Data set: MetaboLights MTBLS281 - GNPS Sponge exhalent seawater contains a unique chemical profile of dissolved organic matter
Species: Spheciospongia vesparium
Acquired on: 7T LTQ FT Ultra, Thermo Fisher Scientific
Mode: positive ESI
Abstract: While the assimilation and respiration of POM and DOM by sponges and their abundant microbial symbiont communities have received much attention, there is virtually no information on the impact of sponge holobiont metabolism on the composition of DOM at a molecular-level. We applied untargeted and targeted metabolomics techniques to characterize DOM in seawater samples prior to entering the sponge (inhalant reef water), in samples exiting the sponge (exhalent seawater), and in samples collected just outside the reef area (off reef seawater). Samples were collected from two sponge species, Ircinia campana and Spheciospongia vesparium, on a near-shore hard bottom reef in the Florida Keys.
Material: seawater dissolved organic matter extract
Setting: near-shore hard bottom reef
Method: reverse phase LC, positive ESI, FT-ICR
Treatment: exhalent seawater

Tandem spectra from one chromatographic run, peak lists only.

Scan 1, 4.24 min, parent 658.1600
mass = [430.2454,439.2531,439.9124,444.1398,468.1591,539.9689,560.2555,564.4423,590.8802,596.3914,597.5502,605.0049,612.0083,612.6393,613.1466,614.0875,621.5410,622.2788,623.1596,639.2441,640.1418,641.1319]
rel_int = [0.050,0.051,0.068,0.049,0.117,0.089,0.049,0.056,0.051,0.121,0.120,0.053,0.126,0.084,0.116,0.260,0.094,0.292,0.127,0.354,1.000,0.310]

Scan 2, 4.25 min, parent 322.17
mass = [218.1687,236.1163,244.1992,248.0797,258.0965,260.1629,261.0552,262.1886,263.1729,276.1084,277.0872,278.0674,279.0658,286.1068,287.0895,290.1249,294.1907,304.1078,305.0635,312.7355]
rel_int = [0.037,0.024,0.020,0.043,0.073,0.060,0.024,0.039,0.030,0.148,0.055,0.154,0.035,0.094,0.033,0.046,0.061,1.000,0.223,0.026]

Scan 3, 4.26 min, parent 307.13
mass = [176.0220,178.9976,216.1439,219.0554,244.0777,245.1090,246.1048,247.0559,248.2150,260.1013,261.0420,262.0918,263.0999,270.1545,271.1533,272.1702,275.1175,278.3032,279.2039,288.1235,289.1323,290.0670]
rel_int = [0.028,0.030,0.051,0.081,0.054,0.085,0.075,0.070,0.056,0.035,0.159,0.115,0.138,0.038,0.073,0.030,0.036,0.031,0.084,0.209,1.000,0.181]

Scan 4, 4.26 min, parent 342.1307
mass = [142.0486,238.9645,252.1638,268.1627,269.2359,278.1628,279.1350,280.1370,282.0733,283.1751,296.0766,297.1115,298.1735,299.1976,306.1203,307.0190,313.9942,323.2618,324.0567,325.0419,333.9032]
rel_int = [0.024,0.022,0.034,0.020,0.036,0.035,0.022,0.046,0.068,0.032,0.128,0.041,0.099,0.033,0.148,0.051,0.048,0.123,1.000,0.205,0.022]

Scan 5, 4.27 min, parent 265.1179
mass = [203.0848,205.1328,206.0375,207.0491,219.0231,220.1033,220.9799,223.1393,229.0580,237.1022,247.1077,248.0617]
rel_int = [0.035,0.050,0.037,0.034,0.223,0.027,0.210,0.027,0.041,0.067,1.000,0.095]

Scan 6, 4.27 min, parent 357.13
mass = [281.2596,286.2368,292.9999,294.2799,295.1210,296.0291,297.0447,298.0717,303.2735,311.0580,312.0298,313.1307,314.0829,320.3366,321.1008,322.0896,324.9681,328.9903,338.1482,338.9947,340.0333,347.8655]
rel_int = [0.020,0.023,0.037,0.025,0.050,0.063,0.036,0.035,0.022,0.136,0.066,0.066,0.030,0.034,0.131,0.037,0.021,0.030,0.187,1.000,0.249,0.030]

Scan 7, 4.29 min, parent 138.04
mass = [70.9450,82.0225,94.8618,95.8693,96.9986,106.0040,107.9523,109.9464,111.0020,119.9770,120.9925,123.0613]
rel_int = [0.027,0.178,0.128,1.000,0.413,0.072,0.027,0.514,0.225,0.817,0.772,0.072]

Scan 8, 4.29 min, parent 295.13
mass = [205.1001,206.0864,207.0768,208.1154,221.1928,222.0980,233.1418,234.1547,235.1587,236.1151,248.3094,249.1380,250.1009,251.0855,252.2042,259.0724,267.1046,276.1460,277.0097,278.0623,285.9430]
rel_int = [0.025,0.031,0.026,0.034,0.024,0.026,0.079,0.033,0.037,0.029,0.031,0.128,0.085,0.148,0.026,0.073,0.047,0.095,1.000,0.213,0.025]

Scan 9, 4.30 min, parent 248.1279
mass = [188.2121,202.1275,203.0915,204.0981,206.0897,212.2474,220.1762,230.1202,231.1044]
rel_int = [0.023,0.051,0.023,0.037,0.028,0.025,0.043,1.000,0.044]

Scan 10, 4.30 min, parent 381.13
mass = [291.1812,293.3220,301.1809,319.3214,320.1508,321.1205,322.1415,335.1194,336.1350,337.1741,345.0110,346.4249,349.0008,353.0459,362.2780,363.0649,364.1438]
rel_int = [0.037,0.025,0.032,0.060,0.028,0.028,0.036,0.121,0.034,0.104,0.120,0.028,0.031,0.024,0.031,1.000,0.181]

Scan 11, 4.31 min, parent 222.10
mass = [88.0643,102.0332,115.9887,130.0925,146.9031,148.0058,160.1161,162.0831,164.0187,174.9419,176.0647,177.0872,177.9890,179.0269,179.8957,190.0365,194.0825,198.9034,203.1329,204.0485,205.1301,207.1254]
rel_int = [0.053,0.254,0.046,0.122,0.046,0.895,0.044,0.105,0.052,0.047,0.195,0.077,0.078,0.055,0.153,0.043,0.082,0.120,0.178,1.000,0.125,0.051]

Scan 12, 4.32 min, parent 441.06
mass = [333.1239,342.0875,361.1968,361.9827,366.9995,376.0496,376.9504,379.2198,381.1133,386.2108,387.0869,394.0446,395.0205,396.0377,397.0419,404.1056,405.0371,406.1286,422.1659,423.0902,424.0168,432.2017]
rel_int = [0.026,0.038,0.040,0.024,0.028,0.027,0.040,0.061,0.027,0.028,0.024,0.041,0.141,0.062,0.091,0.030,0.153,0.054,0.531,1.000,0.232,0.038]

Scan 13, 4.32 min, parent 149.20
mass = [67.0384,79.1110,83.0307,87.0067,91.0447,93.0919,103.0543,104.0120,105.1055,105.8907,107.0529,107.9873,120.8650,127.0191,131.1265,139.1069,139.9704]
rel_int = [0.029,0.022,0.035,1.000,0.040,0.090,0.059,0.047,0.122,0.056,0.271,0.278,0.529,0.096,0.465,0.024,0.072]

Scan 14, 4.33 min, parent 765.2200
mass = [321.1554,367.0418,491.1609,516.4308,528.1546,540.8950,554.8066,604.1630,662.1382,668.2242,690.4706,703.0955,706.3268,721.3042,722.4191,725.2838,729.1602,729.9202,747.1800,748.4052,749.0987,755.6962]
rel_int = [0.097,0.069,0.096,0.073,0.131,0.075,0.112,0.084,0.104,0.073,0.078,0.136,0.060,0.117,0.067,0.057,0.077,0.159,1.000,0.121,0.109,0.150]

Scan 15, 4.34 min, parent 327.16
mass = [247.2301,249.0010,253.2597,260.9459,263.1442,265.2157,266.1174,267.2201,268.1296,281.0411,282.0894,283.0773,291.1696,292.0864,295.0256,299.0384,309.0114,310.0877]
rel_int = [0.026,0.022,0.022,0.021,0.030,0.086,0.034,0.069,0.024,0.123,0.078,0.116,0.110,0.036,0.028,0.051,1.000,0.174]

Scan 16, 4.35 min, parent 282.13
mass = [170.1576,178.1983,191.1234,194.1446,204.1101,208.1835,218.1829,219.1251,220.1054,222.0909,223.1407,224.0634,226.0533,236.0970,237.1076,238.0885,240.1402,246.0183,254.0804,263.0553,264.1124,265.0260]
rel_int = [0.032,0.037,0.045,0.065,0.037,0.071,0.047,0.043,0.048,0.168,0.033,0.134,0.034,0.521,0.058,0.090,0.041,0.092,0.062,0.094,1.000,0.097]

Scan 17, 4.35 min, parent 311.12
mass = [153.0937,181.1941,212.0812,231.0231,247.0563,249.1428,250.0841,250.9980,252.1980,265.0290,266.0236,266.9937,269.1327,275.1391,276.0867,279.2161,281.0609,283.1818,293.0822,294.0364]
rel_int = [0.030,0.024,0.023,0.027,0.021,0.080,0.023,0.059,0.039,0.182,0.027,0.117,0.022,0.098,0.039,0.044,0.045,0.069,1.000,0.147]

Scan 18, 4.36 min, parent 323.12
mass = [219.1750,233.0588,234.2912,235.2210,259.2487,261.0133,262.2539,263.0636,277.0217,278.0652,279.1004,287.0778,288.2196,291.0626,295.2565,305.0697,306.1471,323.1167]
rel_int = [0.036,0.031,0.027,0.022,0.029,0.070,0.035,0.026,0.191,0.043,0.167,0.101,0.021,0.043,0.049,1.000,0.190,0.151]

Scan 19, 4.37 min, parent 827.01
mass = [377.1567,385.1552,439.1535,439.8706,445.4303,519.3385,551.0386,565.2479,695.2064,713.7597,729.1379,737.4076,753.7360,763.5571,764.3350,782.7026,783.2556,790.7181,798.3172,807.9043,808.7402,817.9568]
rel_int = [0.095,0.115,0.160,0.194,0.111,0.144,0.151,0.141,0.116,0.118,0.160,0.244,0.361,0.128,0.128,0.158,0.189,0.286,0.160,0.375,1.000,0.167]

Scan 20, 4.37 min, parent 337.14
mass = [263.2654,273.1910,275.0521,276.1909,277.1681,278.1155,291.1726,292.1364,293.1513,301.0329,302.1023,305.2150,309.1851,318.1698,319.1152,320.1082]
rel_int = [0.021,0.035,0.047,0.038,0.028,0.039,0.102,0.047,0.109,0.089,0.023,0.025,0.039,0.052,1.000,0.183]

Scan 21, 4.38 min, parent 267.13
mass = [179.1701,191.2204,194.9689,203.0817,205.0089,206.0350,207.1201,208.0111,209.1217,220.9645,222.0001,223.1274,224.1059,225.1631,230.9815,235.0884,239.1541,249.0609,250.0423]
rel_int = [0.022,0.027,0.020,0.044,0.033,0.030,0.047,0.031,0.028,0.082,0.055,0.101,0.033,0.024,0.060,0.036,0.088,1.000,0.127]

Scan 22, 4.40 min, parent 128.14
mass = [55.0247,72.0448,82.9610,84.0271,85.0935,86.0405,99.8776,100.9805,109.9555,110.9800]
rel_int = [0.043,0.118,0.602,0.059,0.035,0.122,0.118,0.144,0.202,1.000]

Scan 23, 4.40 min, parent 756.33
mass = [262.2244,336.3203,514.3115,586.4889,598.1623,640.0667,642.4697,667.0568,691.8578,693.7055,696.3052,702.7870,712.1519,713.1473,716.5778,719.8401,720.3486,721.6838,737.7645,738.3273,739.1506,743.4941]
rel_int = [0.118,0.126,0.107,0.113,0.108,0.150,0.118,0.140,0.180,0.253,0.126,0.109,0.171,0.153,0.121,0.178,0.436,0.176,0.237,1.000,0.187,0.151]

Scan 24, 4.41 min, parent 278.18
mass = [152.0783,160.0710,174.2052,178.0387,190.0776,196.0570,203.9191,214.1557,216.0259,218.1171,219.0503,220.0988,232.0942,233.0643,234.1900,236.0932,242.1027,246.1298,250.1113,260.0668,261.0160,268.7915]
rel_int = [0.036,0.044,0.096,0.034,0.034,0.100,0.042,0.044,0.079,0.107,0.038,0.039,0.289,0.090,0.199,0.088,0.084,0.048,0.092,1.000,0.298,0.047]

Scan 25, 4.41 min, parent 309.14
mass = [178.1210,219.2012,222.1967,236.1446,245.0978,246.0459,247.0720,248.1250,249.0606,250.1016,263.0327,264.0731,265.0675,272.2184,273.1024,273.9759,277.1656,281.0523,290.1470,291.0669,292.0950]
rel_int = [0.023,0.020,0.037,0.027,0.026,0.027,0.088,0.065,0.051,0.031,0.107,0.090,0.148,0.020,0.080,0.033,0.021,0.053,0.223,1.000,0.213]

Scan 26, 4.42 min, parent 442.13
mass = [295.0243,336.0955,353.1283,362.2174,378.1459,380.1606,382.1024,387.9102,388.9302,396.0347,397.0677,398.0385,399.0847,404.9925,406.0635,407.0162,410.0418,414.1761,423.1812,424.0438,425.1156,432.7959]
rel_int = [0.026,0.031,0.042,0.030,0.043,0.075,0.037,0.034,0.030,0.120,0.102,0.122,0.034,0.052,0.125,0.118,0.042,0.024,0.424,1.000,0.334,0.031]

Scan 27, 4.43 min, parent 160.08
mass = [74.0777,85.8947,87.9470,98.0788,99.9986,114.0103,115.0908,115.9843,117.8997,118.9467,123.9941,127.9315,131.0638,131.9821,141.9672,143.1110,144.9672]
rel_int = [0.022,0.030,0.027,0.034,0.424,0.172,0.102,0.044,0.121,0.033,0.044,0.032,0.025,0.067,1.000,0.240,0.043]

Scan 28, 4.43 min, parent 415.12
mass = [325.0815,335.0886,342.2761,351.0616,352.2725,353.2237,354.0298,355.1217,361.1154,365.0520,369.0078,370.0537,371.1330,372.2643,379.0578,380.2206,382.9304,387.1740,396.2486,397.0997,398.0377]
rel_int = [0.034,0.030,0.022,0.044,0.021,0.075,0.026,0.039,0.022,0.021,0.087,0.059,0.151,0.029,0.246,0.056,0.031,0.041,0.123,1.000,0.198]

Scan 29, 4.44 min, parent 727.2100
mass = [339.0297,339.9806,363.4008,428.0197,452.1302,484.0435,611.9197,654.4589,665.1443,666.6549,667.1697,672.9655,683.2908,687.3243,688.7892,689.3265,691.0967,695.1026,705.9245,708.3686,709.1520,710.1275]
rel_int = [0.084,0.120,0.120,0.106,0.093,0.093,0.116,0.097,0.332,0.106,0.122,0.128,0.365,0.099,0.146,0.119,0.287,0.083,0.082,0.268,1.000,0.235]

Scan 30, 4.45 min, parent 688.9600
mass = [370.7816,379.2320,396.3300,415.4936,473.1567,531.0667,583.3672,626.0535,626.7663,627.4852,634.7805,642.0901,643.2972,644.2213,652.1438,653.1006,666.6168,669.7414,670.3177,671.1964,672.1221,679.4946]
rel_int = [0.049,0.065,0.053,0.095,0.071,0.063,0.069,0.096,0.084,0.052,0.076,0.081,0.062,0.479,0.097,0.264,0.090,0.117,1.000,0.736,0.156,0.055]

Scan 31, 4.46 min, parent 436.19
mass = [222.1282,222.9551,304.0299,336.2598,347.0759,364.0584,365.1707,374.1785,376.1886,383.1895,390.0712,391.1937,392.1255,393.1160,400.0578,400.9675,403.9071,408.1890,409.3240,417.0709,418.1164,419.0313]
rel_int = [0.555,0.077,0.057,0.039,0.042,0.136,0.039,0.038,0.050,0.035,0.119,0.080,0.155,0.049,0.142,0.134,0.028,0.301,0.060,0.061,1.000,0.419]

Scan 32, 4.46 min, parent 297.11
mass = [168.1017,208.1720,223.1139,224.0774,232.1647,233.1524,234.1311,235.1180,236.1524,237.1414,250.1124,251.1144,252.1805,253.1303,254.1102,261.1227,262.0757,267.9896,269.0981,278.1464,279.0335,280.0909]
rel_int = [0.038,0.042,0.031,0.030,0.087,0.033,0.074,0.064,0.068,0.063,0.075,0.123,0.082,0.051,0.037,0.168,0.044,0.030,0.078,0.303,1.000,0.199]

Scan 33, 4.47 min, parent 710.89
mass = [480.1186,482.3086,532.2165,535.2645,565.0488,607.1749,620.3120,621.1870,636.6421,647.2484,649.2021,650.0280,663.9858,666.2935,667.2056,670.6687,674.1873,675.2089,677.3871,692.0995,693.0631,702.0756]
rel_int = [0.066,0.066,0.083,0.115,0.081,0.072,0.061,0.155,0.158,0.058,0.146,0.110,0.075,0.298,0.219,0.058,0.221,0.184,0.112,0.924,1.000,0.146]

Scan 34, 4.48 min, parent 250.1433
mass = [190.0641,191.0192,204.0497,206.0735,208.0268,213.9603,222.1087,231.0866,232.0583,233.0192]
rel_int = [0.038,0.027,0.074,0.038,0.023,0.021,0.026,0.021,1.000,0.172]

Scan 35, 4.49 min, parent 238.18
mass = [137.9733,152.0737,177.9887,179.0596,192.0821,194.1539,196.0138,202.1606,206.1640,210.2006,220.1331,221.0282]
rel_int = [0.036,0.040,0.031,0.027,0.315,0.046,0.027,0.021,0.035,0.020,1.000,0.079]

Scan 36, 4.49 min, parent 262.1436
mass = [164.1428,172.0560,173.9562,190.1374,191.9594,198.0648,200.1635,202.0919,203.0696,206.0010,216.0601,217.1595,218.0428,219.0768,220.0448,226.0195,227.1319,230.1318,232.1316,234.1245,244.0690,245.0702]
rel_int = [0.050,0.031,0.040,0.028,0.030,0.029,0.058,0.117,0.063,0.047,0.264,0.071,0.200,0.057,0.117,0.074,0.029,0.038,0.029,0.089,1.000,0.389]

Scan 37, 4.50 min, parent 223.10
mass = [72.8814,101.9977,103.0539,130.0018,146.9928,147.9917,149.0232,161.9986,163.0733,164.1286,166.0294,177.0269,178.0312,179.0548,179.9906,181.0581,195.1447,204.0675,205.0427,206.0607,207.1493,209.0410]
rel_int = [0.062,0.223,0.076,0.061,0.055,1.000,0.350,0.051,0.117,0.064,0.096,0.278,0.064,0.125,0.092,0.051,0.081,0.234,0.947,0.080,0.040,0.058]

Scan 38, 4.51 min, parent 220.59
mass = [123.9777,136.1437,147.0637,160.0584,161.1567,162.0701,164.1044,174.0435,175.0925,176.0855,177.0382,178.2261,179.0080,180.1225,190.9791,192.0607,193.1519,201.0094,202.0257,203.0147,204.0100,205.1909]
rel_int = [0.143,0.048,0.059,0.065,0.080,0.082,0.069,0.407,0.198,0.134,0.182,0.099,0.079,0.038,0.066,0.139,0.115,0.035,1.000,0.708,0.050,0.061]

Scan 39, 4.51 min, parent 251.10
mass = [146.1431,164.0940,171.0912,189.1362,190.0338,191.0311,192.0417,193.1830,204.1649,205.0782,205.9945,207.0531,214.0898,215.1557,219.1250,223.0304,232.1492,233.0383,234.0652]
rel_int = [0.023,0.020,0.079,0.027,0.038,0.054,0.029,0.024,0.031,0.094,0.027,0.071,0.020,0.113,0.026,0.064,0.458,1.000,0.074]

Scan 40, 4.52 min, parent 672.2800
mass = [393.0414,398.4282,499.7066,502.2690,529.1536,531.7288,574.8594,582.0576,592.3163,605.3177,610.2332,619.1567,628.3563,636.2274,637.1628,640.2288,647.5279,653.5002,654.0881,655.2686,662.4564,663.6489]
rel_int = [0.074,0.076,0.191,0.078,0.081,0.077,0.076,0.106,0.195,0.087,0.211,0.120,0.164,0.134,0.323,0.121,0.075,0.190,1.000,0.292,0.081,0.122]

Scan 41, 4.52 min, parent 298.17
mass = [123.9905,168.1364,186.0551,208.0727,224.2775,226.1908,234.0304,236.1566,237.2011,238.2304,240.2388,242.0883,252.0791,253.1936,254.2150,255.1261,262.0050,262.8715,270.0526,279.1759,280.0833,281.0280]
rel_int = [0.020,0.042,0.217,0.024,0.030,0.025,0.020,0.032,0.020,0.035,0.037,0.027,0.164,0.028,0.073,0.031,0.094,0.033,0.070,0.066,1.000,0.165]

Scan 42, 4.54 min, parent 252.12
mass = [165.9964,178.1267,192.0087,194.0896,205.9954,207.1227,208.0042,214.9884,216.1160,219.9926,224.1461,233.0338,234.0759,234.9816]
rel_int = [0.020,0.028,0.036,0.023,0.072,0.023,0.083,0.031,0.033,0.032,0.028,0.186,1.000,0.079]

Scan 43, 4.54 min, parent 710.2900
mass = [293.2249,359.1390,379.0996,479.0805,507.5726,523.0666,604.7089,639.1968,645.9739,650.1451,656.3438,663.9696,666.0855,667.0980,674.0620,674.9628,685.5567,691.3580,692.1227,693.0643,700.3221,701.0076]
rel_int = [0.041,0.056,0.049,0.058,0.041,0.054,0.060,0.042,0.070,0.058,0.047,0.092,0.058,0.055,0.048,0.154,0.049,0.063,1.000,0.154,0.062,0.057]

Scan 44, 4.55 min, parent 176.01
mass = [94.0431,99.8786,101.0845,104.9081,106.0959,108.0299,111.9841,115.9769,130.0829,130.9727,134.0421,140.1406,143.9493,146.9429,147.9886,152.1518,154.8411,157.1260,157.9071,158.9103,160.8854,167.0470]
rel_int = [0.033,0.045,0.042,0.050,0.025,0.023,0.026,0.044,0.445,0.068,0.099,0.045,0.094,0.051,0.264,0.051,0.023,0.103,1.000,0.107,0.035,0.096]

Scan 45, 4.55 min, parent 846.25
mass = [393.0604,404.0316,444.3176,523.2833,555.0339,603.2529,627.5714,651.9956,654.0308,731.8219,748.7204,766.2070,774.1063,792.2690,799.9970,806.5935,808.2299,811.0284,814.7556,827.2598,828.0963,829.1724]
rel_int = [0.086,0.061,0.067,0.097,0.072,0.053,0.057,0.054,0.062,0.072,0.104,0.089,0.188,0.117,0.062,0.131,0.189,0.087,0.092,0.089,1.000,0.081]

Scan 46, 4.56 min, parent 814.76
mass = [247.1995,377.2599,483.0198,536.0013,558.7833,576.2866,646.0454,698.4773,716.1935,742.8361,751.9542,752.9797,754.1068,761.0757,764.4838,769.0535,770.1990,777.9758,778.7567,795.5150,796.1263,797.0753]
rel_int = [0.093,0.113,0.094,0.144,0.176,0.102,0.134,0.134,0.152,0.231,0.269,0.119,0.184,0.140,0.117,0.157,0.277,0.300,0.194,0.130,1.000,0.554]

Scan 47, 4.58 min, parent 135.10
mass = [58.9834,76.9328,87.9497,90.0554,92.9053,100.9437,101.9976,106.9825,116.9127]
rel_int = [0.064,0.107,0.081,0.029,0.082,0.193,0.123,1.000,0.587]

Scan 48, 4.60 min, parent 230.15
mass = [97.9632,115.9463,117.0212,125.9673,169.9654,184.2111,186.1750,189.0779,194.1535,198.1465,199.9259,202.0449,212.0241,213.0197]
rel_int = [0.172,0.034,0.042,1.000,0.065,0.048,0.036,0.026,0.036,0.031,0.028,0.085,0.441,0.082]

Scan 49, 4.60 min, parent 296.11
mass = [191.9813,206.2198,207.1697,222.1128,232.0709,233.2213,234.1331,235.2557,236.1647,237.1913,247.0024,250.0981,251.1356,252.0742,260.1196,261.0511,264.1665,268.1589,277.1468,278.0640,279.0762]
rel_int = [0.020,0.041,0.022,0.023,1.000,0.023,0.063,0.036,0.100,0.038,0.029,0.797,0.058,0.125,0.111,0.022,0.029,0.043,0.287,0.685,0.147]

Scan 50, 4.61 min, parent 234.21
mass = [156.0188,158.1767,174.1233,188.1393,189.0866,190.1119,191.1314,192.1415,206.1831,216.0690,217.0073]
rel_int = [0.122,0.033,1.000,0.064,0.020,0.042,0.022,0.046,0.031,0.298,0.069]

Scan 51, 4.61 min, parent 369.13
mass = [280.1147,295.2352,296.1541,305.0149,306.2071,307.1592,308.1220,309.1785,322.1407,323.1167,324.1609,325.1161,326.2291,332.2050,333.0249,334.1431,341.2282,350.1611,351.0836,352.1205]
rel_int = [0.032,0.023,0.020,0.031,0.029,0.058,0.067,0.046,0.033,0.144,0.084,0.092,0.026,0.037,0.136,0.060,0.024,0.276,1.000,0.214]

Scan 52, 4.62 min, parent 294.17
mass = [178.0460,194.0427,206.1329,208.2283,216.0912,220.0861,232.0946,233.0280,234.1788,248.1263,249.0661,250.0612,251.1560,258.0895,259.0941,262.0916,266.0688,275.1502,276.0888,277.0841,285.3147,294.1678]
rel_int = [0.028,0.044,0.030,0.039,0.030,0.040,0.058,0.039,0.115,0.191,0.040,0.243,0.062,0.086,0.044,0.044,0.038,0.061,1.000,0.316,0.041,0.270]

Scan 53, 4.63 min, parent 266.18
mass = [147.9959,150.0200,152.1398,163.9655,178.0450,180.1016,194.2365,198.0825,204.1210,205.9631,208.1404,220.0255,221.1640,222.1353,224.1198,230.1408,230.9839,234.1586,238.2425,243.7849,248.0923,249.0598]
rel_int = [0.024,0.120,0.030,0.028,0.028,0.148,0.022,0.219,0.067,0.068,0.059,0.168,0.034,0.101,0.040,0.057,0.028,0.034,0.070,0.044,1.000,0.142]

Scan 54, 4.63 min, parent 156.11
mass = [57.9028,73.9289,85.9637,95.1201,95.9667,96.9820,98.1000,99.0494,100.0124,109.8732,110.9827,111.9585,112.9889,113.9766,124.0549,126.0729,128.0331,129.1330,138.0079,139.1802]
rel_int = [0.031,0.032,0.568,0.025,0.074,0.043,0.034,0.028,0.074,0.320,0.045,0.034,0.099,1.000,0.053,0.021,0.688,0.056,0.857,0.099]

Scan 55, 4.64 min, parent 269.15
mass = [101.9872,191.1513,205.2120,209.1065,210.1307,223.1407,224.1181,225.0616,226.8790,233.1939,241.0786,251.1145,252.0586]
rel_int = [0.021,0.026,0.022,0.057,0.039,0.091,0.054,0.056,0.025,0.064,0.063,1.000,0.103]

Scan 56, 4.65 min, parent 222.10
mass = [72.9726,83.9941,88.0302,101.9395,104.9260,116.1551,129.9451,146.8980,147.9824,162.0837,163.0253,164.1275,166.0966,176.0318,177.1007,178.0498,179.9526,193.1001,203.0836,204.0476,205.0444,207.1827]
rel_int = [0.051,0.035,0.034,0.195,0.028,0.036,0.050,0.060,1.000,0.042,0.062,0.070,0.038,0.203,0.028,0.055,0.124,0.026,0.061,0.698,0.067,0.047]

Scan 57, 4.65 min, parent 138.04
mass = [56.0681,68.9425,82.0530,82.8892,93.9200,94.9946,96.0117,96.9227,109.0150,109.8731,110.9871,116.9437,119.9551,120.9966]
rel_int = [0.042,0.121,0.063,0.124,0.064,0.077,1.000,0.444,0.077,0.792,0.479,0.023,0.804,0.298]

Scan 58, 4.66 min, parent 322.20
mass = [122.0136,122.9880,134.0925,136.1298,190.0091,191.0565,192.1208,208.0180,210.1629,248.0733,258.2496,260.1792,262.0932,276.1168,277.0033,278.1166,279.0281,286.1263,294.1566,304.1659,305.0558,313.2759]
rel_int = [0.146,0.194,0.035,0.077,0.043,0.053,0.918,0.089,0.033,0.044,0.047,0.070,0.063,0.234,0.036,0.086,0.035,0.098,0.226,1.000,0.236,0.042]

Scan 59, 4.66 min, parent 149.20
mass = [58.9412,80.9564,82.8763,86.1207,92.0380,92.9998,95.0653,98.1314,105.1404,106.1191,106.9781,107.8899,109.0426,119.0759,120.9951,121.9469,127.1178,130.9736,132.0723,133.8702,140.1526]
rel_int = [0.162,0.048,0.027,0.039,0.053,0.203,0.071,0.182,0.040,0.118,0.300,0.293,0.122,0.616,0.935,0.308,0.517,1.000,0.454,0.044,0.157]

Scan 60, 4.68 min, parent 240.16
mass = [97.8541,153.1180,164.0781,166.2037,175.9697,178.0435,180.1765,194.1525,195.0649,196.1003,198.1541,205.0603,208.0386,209.1909,212.0958,219.0205,222.0685,222.9744,228.2102,230.8789,231.8839]
rel_int = [0.023,0.022,0.022,0.033,0.024,0.029,0.066,0.183,0.182,0.102,0.030,0.041,0.022,0.033,0.041,0.046,1.000,0.114,0.022,0.049,0.024]
